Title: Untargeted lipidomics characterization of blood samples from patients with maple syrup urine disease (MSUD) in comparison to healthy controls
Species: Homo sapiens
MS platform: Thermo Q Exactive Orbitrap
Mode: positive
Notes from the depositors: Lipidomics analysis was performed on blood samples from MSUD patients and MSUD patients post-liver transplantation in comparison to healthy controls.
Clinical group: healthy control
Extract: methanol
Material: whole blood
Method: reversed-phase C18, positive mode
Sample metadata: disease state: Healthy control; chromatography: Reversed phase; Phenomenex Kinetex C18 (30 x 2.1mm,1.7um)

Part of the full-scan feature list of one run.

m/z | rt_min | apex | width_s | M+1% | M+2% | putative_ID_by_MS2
804.7076 | 3.48 | 4.0e5 | 5 | 54 | - |
844.7382 | 3.50 | 1.8e7 | 4 | 59 | - |
894.7540 | 3.50 | 3.7e6 | 5 | 62 | - |
780.7071 | 3.50 | 1.7e6 | 4 | 59 | - |
754.6912 | 3.50 | 1.0e6 | 5 | - | - |
794.7224 | 3.52 | 2.2e7 | 4 | 54 | - |
870.7536 | 3.52 | 2.2e7 | 5 | - | - |
768.7058 | 3.52 | 7.1e6 | 5 | 50 | - |
832.7382 | 3.52 | 2.6e6 | 5 | 58 | - |
946.7847 | 3.52 | 1.0e6 | 4 | - | - |
911.7835 | 3.52 | 4.6e5 | 5 | - | - |
846.7539 | 3.54 | 9.4e7 | 4 | 60 | - | TG 50:3, C53H96O6 [M+NH4]+
820.7380 | 3.54 | 5.7e7 | 5 | 56 | - |
896.7691 | 3.54 | 1.4e7 | 5 | 63 | - |
922.7843 | 3.54 | 7.3e6 | 4 | 64 | - |
858.7538 | 3.54 | 2.5e6 | 5 | 60 | - | C54H96O6 [M+NH4]+
782.7223 | 3.54 | 2.4e6 | 4 | 46 | - | TG 45:0, C48H92O6 [M+NH4]+
916.8320 | 3.54 | 1.9e6 | 6 | - | - |
130.1591 | 3.54 | 1.5e6 | 32 | 11 | - |
492.4049 | 3.54 | 9.2e5 | 36 | 34 | - | C30H54NO4+
482.4051 | 3.54 | 4.0e5 | 51 | 21 | - | C25H56NO7+
872.7691 | 3.56 | 9.8e7 | 4 | 62 | - |
898.7841 | 3.56 | 3.6e7 | 5 | 63 | - | TG 54:5, C57H100O6 [M+NH4]+
834.7537 | 3.56 | 1.0e7 | 5 | 55 | - | TG 49:2, C52H96O6 [M+NH4]+
861.7717 | 3.56 | 6.7e6 | 5 | - | - |
797.7397 | 3.56 | 2.7e6 | 5 | 33 | - |
887.7850 | 3.56 | 2.5e6 | 5 | - | - |
948.7994 | 3.56 | 1.8e6 | 5 | 68 | - |
942.8482 | 3.56 | 1.6e6 | 4 | - | - |
913.7975 | 3.56 | 1.5e6 | 5 | - | - |
153.1388 | 3.56 | 1.4e6 | 110 | 10 | - | C9H17N2+
478.3891 | 3.56 | 1.3e6 | 34 | - | - | C29H52NO4+
419.3158 | 3.56 | 1.3e6 | 101 | 27 | - | C26H43O4+
956.8627 | 3.56 | 1.1e6 | 5 | - | - |
939.8119 | 3.56 | 5.4e5 | 5 | - | - |
155.1544 | 3.56 | 4.3e5 | 102 | 13 | - |
875.7880 | 3.58 | 1.1e8 | 4 | - | - |
849.7724 | 3.58 | 8.2e7 | 5 | - | - |
823.7568 | 3.58 | 2.7e7 | 5 | 29 | 6 |
924.7990 | 3.58 | 7.5e6 | 5 | 64 | - | TG 56:6, C59H102O6 [M+NH4]+
944.8627 | 3.58 | 3.2e6 | 5 | 65 | - |
918.8474 | 3.58 | 2.9e6 | 7 | 69 | - |
958.8778 | 3.58 | 2.2e6 | 5 | 67 | - |
915.8123 | 3.58 | 2.1e6 | 5 | - | - |
932.8621 | 3.58 | 2.0e6 | 6 | 74 | - |
575.5030 | 3.58 | 1.4e6 | 6 | 39 | - | C37H67O4+
950.8148 | 3.58 | 1.2e6 | 5 | 68 | - |
549.4878 | 3.58 | 1.1e6 | 6 | 33 | - |
895.7122 | 3.58 | 9.8e5 | 5 | - | - |
811.7551 | 3.58 | 8.1e5 | 5 | - | - |
893.8351 | 3.58 | 7.5e5 | 10 | 32 | - |
601.5190 | 3.58 | 6.9e5 | 5 | 38 | - |
879.7371 | 3.58 | 6.2e5 | 7 | - | - |
853.7223 | 3.58 | 4.5e5 | 4 | - | - |
900.7994 | 3.60 | 3.5e7 | 5 | 61 | - |
369.3514 | 3.60 | 2.2e7 | 8 | 29 | 5 | C27H45+
862.7850 | 3.60 | 1.2e7 | 4 | 63 | - |
836.7686 | 3.60 | 7.0e6 | 5 | - | - |
691.6212 | 3.60 | 4.2e6 | 4 | - | - |
889.8012 | 3.60 | 4.0e6 | 5 | - | - |
838.7792 | 3.60 | 1.3e6 | 6 | - | - |
225.2091 | 3.60 | 1.3e6 | 9 | 12 | 38 |
487.3926 | 3.60 | 7.2e5 | 10 | 25 | - |
941.8288 | 3.60 | 4.3e5 | 7 | - | - |
877.8035 | 3.63 | 1.2e8 | 4 | - | - |
850.7833 | 3.63 | 7.5e7 | 5 | 57 | 19 |
903.8190 | 3.63 | 3.0e7 | 4 | 84 | - |
666.6179 | 3.63 | 1.7e7 | 7 | 50 | 21 |
946.8776 | 3.63 | 3.3e6 | 5 | 74 | - |
960.8928 | 3.63 | 2.7e6 | 5 | 62 | - |
577.5187 | 3.63 | 2.7e6 | 5 | 42 | - |
1317.2120 | 3.63 | 2.1e6 | 4 | 54 | - |
917.8284 | 3.63 | 2.0e6 | 5 | - | - |
603.5345 | 3.63 | 1.4e6 | 5 | 39 | - |
876.8881 | 3.63 | 1.3e6 | 5 | - | - |
501.4082 | 3.63 | 1.2e6 | 11 | 27 | - |
515.4248 | 3.63 | 1.1e6 | 11 | 38 | - |
897.7286 | 3.63 | 1.0e6 | 5 | - | - |
239.2247 | 3.63 | 9.7e5 | 9 | 11 | 34 |
952.8298 | 3.63 | 9.6e5 | 5 | - | - | C61H110NO6+
211.1935 | 3.63 | 7.8e5 | 9 | 9 | 36 |
529.4397 | 3.63 | 7.6e5 | 11 | 29 | - |
972.8934 | 3.63 | 7.4e5 | 5 | 66 | - |
881.7568 | 3.63 | 5.9e5 | 6 | - | - |
551.5029 | 3.63 | 4.8e5 | 6 | 42 | - |
890.8156 | 3.65 | 7.0e6 | 8 | 67 | 23 |
928.8301 | 3.65 | 2.7e6 | 8 | 63 | - | C57H111NNaO6+
169.1701 | 3.65 | 7.0e5 | 106 | - | - |
183.1857 | 3.65 | 6.1e5 | 102 | - | - | C11H23N2+
954.8441 | 3.65 | 5.3e5 | 5 | 68 | - |
880.8213 | 3.67 | 4.2e6 | 5 | - | - |
1319.2325 | 3.67 | 3.4e6 | 5 | - | - |
930.8456 | 3.67 | 2.2e6 | 5 | 70 | - |
670.6398 | 3.67 | 4.6e5 | 4 | - | - |
256.2637 | 3.75 | 8.8e5 | 46 | 17 | - |
284.2950 | 3.75 | 5.6e5 | 64 | 18 | - |
338.3418 | 3.75 | 4.4e5 | 100 | - | - | C22H44NO+
161.0448 | 4.76 | 4.6e5 | 9 | 5 | - | C6H9O5+
263.1708 | 4.78 | 5.2e5 | 7 | 15 | 13 |
203.1132 | 4.78 | 4.9e5 | 7 | - | - |
184.0823 | 4.78 | 4.1e5 | 7 | - | - |
345.0799 | 4.80 | 7.2e5 | 7 | 11 | - |
244.1399 | 4.80 | 4.8e5 | 7 | 11 | 14 |
277.1761 | 4.85 | 2.5e6 | 5 | 13 | - | C12H25N2O5+
